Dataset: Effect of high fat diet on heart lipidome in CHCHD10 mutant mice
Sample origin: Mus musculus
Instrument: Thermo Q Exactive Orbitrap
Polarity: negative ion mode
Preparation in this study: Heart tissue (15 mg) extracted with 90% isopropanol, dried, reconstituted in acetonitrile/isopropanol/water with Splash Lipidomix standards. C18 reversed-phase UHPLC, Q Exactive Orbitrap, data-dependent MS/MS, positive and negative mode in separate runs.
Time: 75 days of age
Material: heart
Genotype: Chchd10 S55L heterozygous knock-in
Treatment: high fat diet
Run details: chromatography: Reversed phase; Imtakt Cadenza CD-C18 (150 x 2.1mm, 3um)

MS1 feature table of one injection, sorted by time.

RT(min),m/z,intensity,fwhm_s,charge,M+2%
12.68,650.9505,6.3e4,16,1,34
12.68,368.2423,5.6e4,12,1,-
12.68,458.1455,5.4e4,10,-,-
12.70,949.5079,1.3e5,10,1,22
12.70,473.2832,6.3e4,15,1,-
12.70,265.1483,5.9e4,18,-,-
12.73,618.4781,2.4e5,12,1,7
12.81,819.5199,4.7e5,12,1,15
12.81,887.5075,6.7e4,11,1,-
12.83,574.4519,9.5e4,12,1,-
12.83,1370.7815,9.4e4,12,1,32
12.85,795.5198,1.3e5,12,1,18
12.99,806.4999,1.4e5,16,1,17
13.01,922.5625,2.8e5,12,1,21
13.08,857.5202,3.9e5,12,1,15
13.12,947.5049,7.1e4,16,1,-
13.14,925.5233,2.6e5,17,1,20
13.14,845.5356,6.6e4,11,1,20
13.18,660.4276,4.9e5,11,1,10
13.18,1167.7027,2.5e5,11,1,25
13.18,633.4085,1.5e5,11,-,-
13.18,643.4374,9.5e4,11,1,-
13.20,798.5307,7.0e4,15,1,15
13.22,848.5464,3.0e5,15,1,16
13.24,634.4117,3.3e5,11,1,9
13.24,607.3930,8.2e4,12,1,35
13.24,916.5337,5.5e4,14,1,18
13.26,907.5372,7.1e4,14,1,20
13.28,1151.7079,4.3e5,14,1,24
13.30,1219.6949,7.1e4,11,1,29
13.32,645.5110,1.1e5,12,1,-
13.34,784.4938,2.7e5,12,1,13
13.34,869.5360,9.1e4,11,1,25
13.34,793.5041,6.1e4,14,1,-
13.43,856.5151,1.0e5,15,-,-
13.45,951.5388,8.2e4,16,1,22
13.47,1193.7183,6.2e4,14,1,28
13.51,822.5323,2.8e5,13,1,-
13.53,821.5356,1.4e5,13,-,-
13.57,1177.7231,1.8e5,12,1,31
13.59,795.5195,4.4e5,12,1,21
13.59,1474.8291,1.7e5,13,1,41
13.61,915.5519,1.3e5,12,1,14
13.61,652.4569,7.9e4,13,1,-
13.61,841.5361,6.6e4,13,1,-
13.63,966.5490,2.1e5,12,1,20
13.63,892.5337,1.1e5,12,1,18
13.63,1034.5364,7.6e4,12,1,-
13.63,983.5381,6.5e4,12,1,-
13.63,904.5127,5.6e4,13,1,24
13.67,883.5329,3.3e5,17,1,11
13.71,901.5452,6.4e5,11,1,18
13.71,969.5328,6.8e4,12,1,-
13.71,557.4579,5.9e4,16,1,-
13.75,837.4910,1.7e5,11,1,-
13.75,854.4813,7.7e4,12,-,-
13.77,745.5037,3.8e5,13,1,13
13.77,949.5077,1.1e5,11,1,18
13.79,834.5087,1.4e5,11,1,13
13.79,924.5773,8.1e4,12,1,19
13.83,719.5356,3.9e5,13,1,11
13.83,787.5234,6.8e4,13,1,24
13.87,722.4990,5.4e4,15,1,-
13.87,743.4891,5.4e4,13,1,-
13.91,848.5458,4.0e5,23,1,-
13.91,907.5359,2.9e5,13,1,18
13.91,916.5316,7.1e4,16,1,-
13.97,855.4779,7.8e4,12,-,-
13.97,992.4687,5.5e4,11,1,-
13.99,856.4962,4.2e5,11,1,12
13.99,907.4938,3.2e5,11,1,12
13.99,760.4928,2.7e5,12,1,15
13.99,924.4829,1.3e5,10,1,-
13.99,975.4803,1.2e5,11,1,-
13.99,891.4790,1.2e5,13,1,-
13.99,901.4771,9.6e4,12,1,-
13.99,969.4636,6.6e4,12,1,-
13.99,897.4659,6.3e4,12,1,48
13.99,1544.0429,5.7e4,7,1,-
13.99,869.4921,5.5e4,11,1,-
13.99,941.4741,5.5e4,11,1,-
14.01,588.4668,4.7e5,13,1,7
14.01,829.4792,1.5e5,12,1,31
14.01,723.4615,6.8e4,12,1,-
14.01,923.4659,5.5e4,12,-,-
14.03,871.5502,7.6e4,13,1,25
14.09,828.4805,9.6e4,13,-,-
14.11,806.4981,6.3e5,13,1,18
14.11,950.5142,7.7e4,19,-,-
14.13,813.5381,2.4e5,13,-,-
14.15,798.5294,3.3e5,14,1,11
14.15,814.5391,2.7e5,13,1,-
14.15,762.5402,1.2e5,11,1,-
14.15,1088.4805,6.1e4,14,-,-
14.15,877.2159,5.2e4,6,1,57
14.19,932.5200,2.6e5,15,1,-
14.19,994.5206,1.3e5,13,1,-
14.19,1000.5043,1.1e5,14,-,-
14.19,1015.6401,8.6e4,10,1,-
14.19,1020.4933,7.6e4,14,-,-
14.19,1090.4791,6.8e4,14,1,-
14.19,1017.4940,6.0e4,20,-,-
14.21,959.5368,5.3e5,15,1,18
14.21,926.5316,3.0e5,12,1,21
14.21,958.5217,2.5e5,15,-,-
14.21,1004.5184,2.4e5,14,1,21
14.21,1027.5243,2.3e5,16,-,-
14.21,1022.4901,1.1e5,14,1,-
14.21,1095.5110,1.1e5,18,1,-
14.21,988.5388,8.8e4,14,1,53
14.21,1140.4933,8.7e4,14,1,-
14.21,218.6423,7.8e4,13,-,-
14.21,1094.4946,7.3e4,16,-,-
14.21,1089.4910,6.5e4,16,-,-
14.21,786.5062,6.2e4,13,1,-
14.21,1044.5133,5.4e4,15,-,-
14.23,1072.5049,1.4e5,15,1,34
14.23,1026.5081,1.4e5,15,-,-
14.23,949.5075,9.6e4,19,-,-
14.23,1002.5063,6.1e4,15,1,-
14.23,925.5393,5.6e4,9,-,-
14.25,1078.5232,2.1e5,15,1,-
14.25,976.5298,1.5e5,16,1,-
14.25,934.5193,9.7e4,15,1,-
14.25,1001.5098,5.9e4,16,-,-
14.27,1062.5056,1.3e5,13,1,-
14.27,1028.5299,1.2e5,15,1,-
14.27,854.4967,1.2e5,12,1,-
14.27,1080.5372,8.3e4,12,-,-
14.27,880.5090,6.9e4,9,-,-
14.27,749.5443,6.6e4,14,1,-
14.27,1024.4905,6.4e4,14,1,-
14.27,748.5128,5.7e4,22,-,-
14.29,918.5478,5.8e4,15,-,-
14.33,795.5170,1.4e5,12,1,-
14.35,734.4762,1.5e5,12,1,-
14.35,632.4926,1.1e5,14,1,-
14.35,1055.4609,7.6e4,14,1,-
14.35,857.5872,5.3e4,8,-,-
14.36,1061.4882,1.3e5,19,1,-
14.36,977.4759,8.9e4,11,1,-
14.38,824.5451,6.0e5,26,1,-
14.38,942.4955,4.5e5,13,1,20
14.38,993.4934,3.3e5,12,1,21
14.38,793.5022,1.6e5,12,1,-
14.38,1010.4809,1.6e5,13,1,-
14.38,915.4774,1.4e5,11,1,53
14.38,987.4777,1.2e5,12,1,-
14.40,1078.4661,6.5e4,11,1,29
14.40,955.4911,5.8e4,9,1,-
14.42,1213.7429,7.2e4,15,1,27
14.42,895.4847,5.5e4,12,-,-
14.44,878.4964,1.1e5,13,1,-
14.46,736.4927,2.7e5,12,1,13
14.46,826.5552,1.2e5,21,1,-
14.48,1165.7201,1.1e5,12,1,25
14.48,983.4618,7.9e4,20,-,-
14.50,941.4898,2.0e5,19,-,-
14.50,1036.4981,1.8e5,13,1,-
14.50,769.5018,8.2e4,12,-,-
14.52,1013.4919,1.4e5,14,1,30
14.52,1288.7355,8.5e4,11,-,-
14.52,1050.4402,6.0e4,13,1,-
14.52,220.8860,5.7e4,12,-,-
14.54,828.4803,1.6e5,14,1,26
14.54,1035.4841,8.9e4,14,-,-
14.54,981.5055,7.6e4,11,-,-
14.54,892.5335,6.5e4,17,-,-
14.54,1028.4684,5.4e4,15,1,-
14.56,821.5341,6.3e5,13,1,17
14.56,968.5117,5.6e5,14,1,-
14.56,1019.5094,4.5e5,12,1,17
14.56,1271.7473,2.9e5,12,1,31
14.56,848.5451,2.5e5,13,1,-
14.56,967.4953,1.5e5,12,-,-
14.56,1087.4962,1.5e5,14,1,-
14.56,768.4973,1.3e5,12,-,-
14.56,1003.4941,1.2e5,13,1,-
14.56,1081.4803,9.1e4,13,1,31
14.56,883.4632,8.2e4,10,-,-
14.56,1009.4751,7.3e4,21,-,-
14.56,557.4571,7.2e4,25,-,-
14.56,889.5217,6.9e4,9,1,-
14.56,248.9216,6.5e4,22,-,-
14.56,1024.4625,5.6e4,13,1,87
14.58,1197.7479,2.1e5,11,1,26
14.58,842.5151,1.4e5,12,1,14
14.58,1104.4851,7.9e4,13,-,-
14.58,1261.7180,5.9e4,11,1,62
14.58,1289.7406,5.9e4,11,1,-
14.58,813.5404,5.8e4,11,-,-
14.58,1339.7343,5.7e4,12,1,32
14.58,984.4858,5.4e4,9,-,-
14.60,797.5345,2.7e5,13,-,-
14.60,924.5767,1.6e5,11,1,30
14.60,791.5173,6.8e4,14,1,-
14.60,806.5350,5.7e4,17,-,-
14.64,909.5534,2.7e5,27,-,-
14.70,446.3765,7.0e4,12,1,-
14.74,782.4982,4.4e5,13,1,-
14.74,836.5433,2.3e5,14,1,18
14.74,918.4974,1.8e5,9,1,15
14.74,804.4808,6.5e4,11,1,-
14.76,748.5137,1.1e5,13,1,-
14.76,969.4934,1.1e5,9,1,-
14.78,901.5064,3.8e5,11,1,11
14.78,1071.5116,8.3e4,14,-,-
14.78,1004.1874,6.5e4,15,1,-
14.80,900.5764,3.4e5,15,1,17
14.80,911.5575,7.1e4,22,-,-
14.82,1055.5305,1.3e5,14,-,-
14.82,1116.4931,7.9e4,10,-,-
14.84,1048.5054,1.4e5,14,1,34
14.86,934.5216,3.0e5,12,-,-
14.86,908.5187,2.2e5,16,-,-
14.86,981.5220,1.8e5,13,1,-
14.86,910.5558,1.5e5,26,-,-
14.86,1037.4918,9.9e4,16,1,-
14.86,997.5065,9.1e4,13,-,-
14.86,991.6395,9.0e4,10,-,-
14.86,1070.4959,8.2e4,12,-,-
14.86,971.5232,6.6e4,16,-,-
14.86,1066.4798,6.6e4,15,-,-
14.86,1122.5112,5.4e4,8,-,-
14.88,935.5366,4.7e5,15,1,16
14.88,902.5322,3.1e5,12,1,19
14.88,790.5390,2.3e5,10,1,22
14.88,1054.5234,2.0e5,14,-,-
14.88,1002.5095,1.3e5,14,-,-
14.88,998.4892,1.0e5,15,1,70
14.88,212.6427,9.8e4,12,-,-
14.88,1117.4973,6.2e4,6,-,-
14.88,1065.4907,5.7e4,15,-,-
14.90,1003.5247,2.0e5,15,1,21
14.90,719.4871,1.5e5,17,1,-
14.90,695.4656,1.1e5,15,-,-
14.90,964.5399,7.9e4,14,-,-
14.91,980.5185,2.6e5,14,-,-
14.91,995.5052,1.4e5,16,1,-
14.91,970.5212,1.3e5,13,-,-
14.91,976.5049,9.2e4,15,1,-
14.91,830.4953,8.9e4,20,1,-
14.91,910.5137,8.4e4,14,1,-
14.91,696.4687,7.9e4,8,-,-
14.91,1056.5342,6.0e4,9,-,-
14.91,1123.5160,5.7e4,7,-,-
14.91,1063.4918,5.5e4,6,-,-
14.91,1067.4814,5.3e4,14,1,-
14.93,927.5218,5.1e5,13,1,18
14.93,944.5099,1.4e5,15,1,12
14.93,989.4926,5.9e4,16,-,-
14.97,943.4948,7.7e4,5,-,-
14.97,965.5229,5.7e4,26,1,-
14.99,866.5480,6.0e4,15,-,-
15.01,1592.0687,1.6e5,10,1,46
15.01,893.5675,1.2e5,19,1,-
15.01,945.5667,1.1e5,15,-,-
15.01,710.4769,9.9e4,9,-,-
15.01,808.5490,6.3e4,14,1,-
15.01,895.5337,5.8e4,10,1,-
15.05,769.5027,5.9e5,12,1,-
15.05,1574.0207,1.9e5,8,1,61
15.05,1001.4388,5.3e4,12,-,-
15.07,871.4854,6.2e5,13,1,16
15.07,922.4830,5.3e5,13,1,18
15.07,543.4377,3.7e5,12,-,-
15.07,526.4473,3.5e5,12,-,-
15.07,916.4653,2.2e5,12,1,18
15.07,527.4517,2.1e5,9,1,-
15.07,944.5628,2.1e5,14,-,-
15.07,849.5045,1.8e5,12,-,-
15.07,870.4694,1.8e5,14,-,-
15.07,516.4184,1.7e5,11,1,21
15.07,990.4685,1.6e5,12,1,-
15.07,892.5314,1.1e5,13,-,-
15.07,906.4667,1.1e5,13,1,-
15.07,1595.9993,7.9e4,8,1,52
15.07,1007.4600,7.4e4,14,-,-
15.07,932.4406,6.4e4,12,1,-
15.07,1012.5504,5.8e4,13,-,-
15.07,594.4347,5.7e4,11,1,-
15.09,844.4663,2.3e5,13,1,35
15.09,544.4419,2.2e5,11,1,-
15.09,884.4849,1.8e5,12,1,16
15.09,939.4725,1.8e5,13,1,-
15.09,868.5336,1.3e5,12,1,-
15.09,938.4569,1.0e5,12,-,-
15.09,764.5240,9.8e4,18,-,-
15.09,973.4411,8.3e4,13,1,-
15.09,934.4374,8.3e4,13,1,50
15.09,1058.4580,6.3e4,9,1,-
15.09,812.4853,5.9e4,15,-,-
15.09,1543.0522,5.6e4,8,1,-
15.09,887.4592,5.6e4,13,1,-
15.11,790.5016,5.6e5,13,1,20
15.11,984.4533,1.2e5,14,1,23
15.11,750.5402,1.1e5,11,1,-
15.11,912.4539,8.5e4,13,1,38
15.11,931.4381,6.6e4,13,-,-
15.11,833.5601,5.7e4,8,-,-
15.11,900.4905,5.7e4,22,-,-
15.13,765.5765,2.4e5,13,1,-
15.13,803.5534,5.4e4,27,-,-
15.15,758.4978,5.0e5,14,1,-
15.17,832.5135,1.7e5,13,-,-
15.19,795.5181,2.3e5,13,1,-
15.23,804.4805,1.3e5,8,1,-
15.23,1568.0669,1.0e5,13,1,-
15.25,901.5794,1.9e5,13,1,-
15.25,901.5081,1.1e5,16,-,-
15.25,1047.5107,6.8e4,22,-,-
15.25,1092.4932,5.5e4,8,1,-
15.27,911.5360,5.0e5,17,1,-
15.28,784.5131,4.3e5,13,1,-
15.28,1024.5054,1.8e5,17,-,-
15.28,978.5084,1.4e5,20,-,-
15.28,946.5209,1.4e5,19,1,-
15.28,738.5007,1.3e5,15,-,-
15.28,969.4908,6.6e4,19,1,-
15.28,825.9240,5.9e4,8,-,-
15.28,1570.0734,5.5e4,9,-,-
15.30,823.5500,3.6e5,12,-,-
15.30,900.5757,3.4e5,14,-,-
15.30,1030.5234,1.6e5,22,-,-
15.30,858.5649,1.2e5,10,-,-
15.30,940.5349,1.0e5,29,1,-
15.30,952.5069,8.3e4,19,1,100
15.30,744.4975,6.5e4,13,-,-
15.32,878.5308,4.2e5,16,1,-
15.32,956.5177,3.6e5,17,1,-
15.32,206.6424,1.7e5,13,2,-
15.32,827.6452,1.5e5,13,-,-
15.32,976.4890,1.0e5,14,-,-
15.32,827.1828,6.9e4,10,-,-
15.32,1040.4806,6.2e4,10,-,-
15.34,910.5203,3.9e5,15,-,-
15.34,1013.4937,1.6e5,14,1,36
15.34,974.4903,1.6e5,14,-,-
15.34,790.5393,1.2e5,19,-,-
15.34,1025.5101,8.7e4,16,-,-
15.34,206.8929,8.2e4,13,2,-
15.34,1017.4866,7.2e4,13,-,-
15.34,973.5005,6.2e4,20,-,-
15.34,825.9407,5.7e4,12,-,-
15.34,1046.4949,5.7e4,17,-,-
15.36,766.5379,4.1e5,14,1,-
15.36,820.5099,1.5e5,12,-,-
15.36,828.6450,1.4e5,12,-,-
15.36,870.5864,9.1e4,14,-,-
15.36,967.6385,7.8e4,17,-,-
15.36,942.5396,6.2e4,17,-,-
15.38,979.5239,2.0e5,20,1,52
15.38,958.5213,1.7e5,17,1,-
15.38,1031.5320,1.3e5,19,1,-
15.38,1042.4819,7.3e4,15,1,-
15.38,862.5473,6.6e4,20,-,-
15.40,964.5391,2.9e5,17,1,-
15.40,913.5404,2.5e5,20,1,-
15.40,791.5425,8.8e4,12,-,-
15.40,1041.4916,7.3e4,17,-,-
15.42,760.4915,3.7e5,13,1,-
15.42,886.5136,1.5e5,14,1,32
15.42,926.5907,1.4e5,12,1,-
15.42,971.4939,1.0e5,17,1,-
15.42,975.4924,1.0e5,15,-,-
15.42,880.5361,8.5e4,15,-,-
15.42,1026.5098,6.2e4,12,-,-
15.42,870.5471,5.8e4,15,-,-
15.42,294.1787,5.8e4,6,-,-
15.42,1098.5104,5.5e4,5,-,-
15.44,812.5463,3.1e5,9,1,10
15.44,927.5321,2.1e5,9,1,33
15.44,836.5219,1.4e5,9,1,-
15.46,1527.0619,2.7e5,10,1,48
15.46,1575.0698,8.9e4,8,1,-
15.46,948.5213,6.0e4,16,1,-
15.46,869.5347,5.5e4,13,-,-
15.48,909.5500,2.0e5,13,1,-
15.48,686.4765,1.4e5,13,1,-
15.48,1595.0495,6.6e4,10,-,-
15.48,855.4975,5.9e4,22,-,-
15.50,843.4792,1.1e5,9,1,-
15.50,898.4668,9.9e4,9,-,-
15.50,886.4306,8.0e4,9,1,38
15.50,1513.9910,5.9e4,7,-,-
15.52,830.4804,4.2e5,9,1,13
15.52,881.4773,2.7e5,12,1,16
15.52,803.4613,1.4e5,11,1,38
15.52,1068.6684,1.2e5,14,1,41
15.52,875.4596,1.0e5,12,1,-
15.52,1492.0102,8.1e4,9,1,57
15.52,865.4607,6.8e4,11,-,-
15.52,786.4704,6.7e4,11,-,-
15.54,829.4633,1.1e5,11,-,-
15.54,844.4202,6.5e4,12,-,-
15.54,943.4466,6.3e4,11,-,-
15.54,845.4250,5.7e4,8,-,-
15.54,871.4474,5.4e4,12,-,-
15.56,718.4817,5.7e5,12,1,11
15.56,1263.7165,2.3e5,12,1,-
